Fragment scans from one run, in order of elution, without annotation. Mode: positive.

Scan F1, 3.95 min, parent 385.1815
91.052 77
99.117 77
134.107 114
151.077 89
173.025 104
187.021 87
188.173 89
213.070 85
265.121 80
267.238 94
341.849 99
342.199 117
383.276 117
385.181 999

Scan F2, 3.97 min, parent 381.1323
91.054 190
118.076 54
150.067 52
159.009 90
203.042 64
269.158 74
317.183 62
321.210 57
334.209 57
341.226 95
342.220 71
359.227 202
379.271 61
381.127 999

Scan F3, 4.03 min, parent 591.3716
80.060 11
87.042 10
89.056 19
119.085 9
133.090 12
168.112 8
199.122 9
232.130 8
282.189 9
533.364 179
534.374 50
588.424 12
589.361 8
591.371 999

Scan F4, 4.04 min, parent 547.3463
139.044 8
155.095 8
188.102 6
271.152 7
345.160 6
407.188 9
457.184 6
484.589 6
489.340 190
490.346 44
497.826 7
520.292 6
544.406 8
547.345 999

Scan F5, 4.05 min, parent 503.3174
95.087 8
124.077 9
133.099 10
147.119 11
277.007 12
295.015 8
397.172 10
415.186 20
433.200 22
445.313 136
446.314 21
451.195 11
456.206 9
503.318 999

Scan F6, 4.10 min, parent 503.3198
133.084 115
151.150 80
178.033 112
240.981 109
265.188 98
277.005 147
296.015 93
353.200 74
415.179 143
433.186 110
434.193 74
445.311 106
451.204 110
503.318 999

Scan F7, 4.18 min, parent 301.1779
91.052 87
121.098 71
183.178 51
198.126 59
217.092 57
267.130 81
278.228 63
279.088 110
283.167 79
297.100 55
299.104 47
299.246 39
301.176 999

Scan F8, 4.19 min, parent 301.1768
121.102 86
171.072 88
180.154 91
189.026 105
191.105 80
199.151 155
201.131 75
217.133 135
253.068 141
264.164 72
284.176 77
293.133 110
297.093 72
301.176 999

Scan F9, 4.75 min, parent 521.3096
87.041 46
89.060 70
102.068 48
124.082 47
133.085 41
155.101 36
177.111 69
463.303 41
464.313 37
518.373 252
519.019 36
519.333 513
519.378 133
521.309 999

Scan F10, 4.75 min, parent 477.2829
147.116 30
153.070 18
175.018 37
251.047 205
252.052 60
307.107 34
363.172 283
364.172 50
391.183 21
419.238 121
420.245 32
474.351 55
475.307 47
477.284 999

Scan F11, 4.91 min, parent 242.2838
95.050 77
99.117 99
103.039 80
118.969 82
119.048 70
133.061 90
208.103 65
211.078 41
228.172 60
228.932 116
242.285 999

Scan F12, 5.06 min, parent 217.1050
215.124 103
217.107 999

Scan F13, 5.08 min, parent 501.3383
85.100 50
89.058 91
144.077 40
177.088 97
181.118 30
190.171 29
284.186 32
286.218 42
305.244 29
419.164 31
443.329 54
444.336 67
493.335 29
501.339 999

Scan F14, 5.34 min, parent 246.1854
134.094 18
157.088 21
158.068 18
173.085 24
174.134 35
200.103 31
203.130 23
214.125 67
217.140 28
230.154 238
231.165 133
232.165 49
232.852 22
246.185 999

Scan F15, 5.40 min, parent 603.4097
86.106 17
97.101 21
133.085 58
144.079 32
287.273 33
301.127 20
329.248 17
361.299 19
467.339 24
527.360 21
545.400 75
546.422 29
547.416 17
603.407 999

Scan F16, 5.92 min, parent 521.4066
79.057 55
80.054 32
89.059 27
95.092 25
121.099 42
133.098 49
190.111 27
274.747 30
282.323 34
283.264 999
284.270 190
461.324 34
463.292 33
519.363 52

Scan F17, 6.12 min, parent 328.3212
81.069 124
95.017 154
99.113 124
137.134 150
141.127 77
141.155 165
239.119 77
269.132 102
284.304 121
308.292 113
310.309 446
311.298 121
326.291 88
328.325 999

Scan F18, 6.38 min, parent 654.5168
89.058 50
117.091 65
133.088 32
175.134 64
177.112 32
311.294 999
312.297 187
313.299 41
637.490 43
638.489 30
654.518 81

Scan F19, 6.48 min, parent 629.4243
95.087 47
119.083 53
244.135 57
284.266 43
318.997 43
326.226 45
327.310 43
345.158 46
363.165 57
456.287 50
568.420 93
569.420 100
571.408 48
629.429 999

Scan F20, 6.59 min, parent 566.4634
89.062 29
133.085 31
311.294 999
312.298 174
313.302 22
549.434 44

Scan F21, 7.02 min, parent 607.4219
119.087 103
121.102 193
143.092 108
190.120 153
217.124 101
234.155 99
276.161 200
292.146 101
364.165 108
428.401 99
434.291 155
448.313 106
547.400 108
607.418 999

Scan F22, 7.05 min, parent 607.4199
81.033 105
95.082 131
117.090 141
189.128 115
218.128 87
234.151 108
235.129 174
258.148 128
276.155 89
282.137 136
434.290 92
547.400 130
605.431 164
607.417 999

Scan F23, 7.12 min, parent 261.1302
161.132 145
166.073 95
259.111 53
261.128 999

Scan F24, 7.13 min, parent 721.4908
117.092 47
264.267 114
265.273 60
266.275 52
287.141 45
305.160 285
520.498 57
537.509 61
541.429 62
553.312 67
700.551 77
719.503 75
719.583 87
721.492 999

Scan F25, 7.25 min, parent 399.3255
97.060 118
102.102 141
121.099 138
128.062 141
131.079 112
132.079 122
133.101 122
137.057 112
189.127 128
212.149 138
323.278 105
396.236 122
397.347 118
399.328 999

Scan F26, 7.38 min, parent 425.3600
97.102 46
109.098 51
133.074 71
147.116 51
177.142 81
191.180 46
197.098 47
198.035 51
223.157 49
287.209 53
367.243 46
405.365 46
407.336 44
425.363 999

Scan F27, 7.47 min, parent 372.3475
79.871 90
88.074 297
125.133 88
129.046 88
141.017 74
171.076 93
193.192 79
205.095 83
299.050 67
311.227 88
311.295 297
357.288 72
370.318 125
372.343 999

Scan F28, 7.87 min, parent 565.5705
169.158 51
177.058 52
177.158 49
281.298 167
282.278 999
283.278 208
299.307 262
300.309 110
309.327 225
310.311 963
311.318 215
327.339 313
445.411 58
565.569 732

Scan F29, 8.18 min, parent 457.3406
95.086 49
107.064 55
137.133 81
144.094 41
149.043 42
163.146 55
167.069 52
187.146 49
231.119 42
317.071 44
326.199 67
413.922 54
455.338 67
457.344 999

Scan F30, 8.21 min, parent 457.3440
174.128 49
188.032 51
217.195 53
219.081 55
289.156 59
290.185 61
370.258 57
416.331 65
424.270 51
437.281 61
454.385 71
455.333 165
455.394 65
457.343 999

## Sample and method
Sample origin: Homo sapiens
MS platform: maXis
Sample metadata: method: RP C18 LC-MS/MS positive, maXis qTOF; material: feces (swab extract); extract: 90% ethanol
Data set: AMG 500 antibiotics 09222016
Keywords: Fecal, American Gut, antibiotic
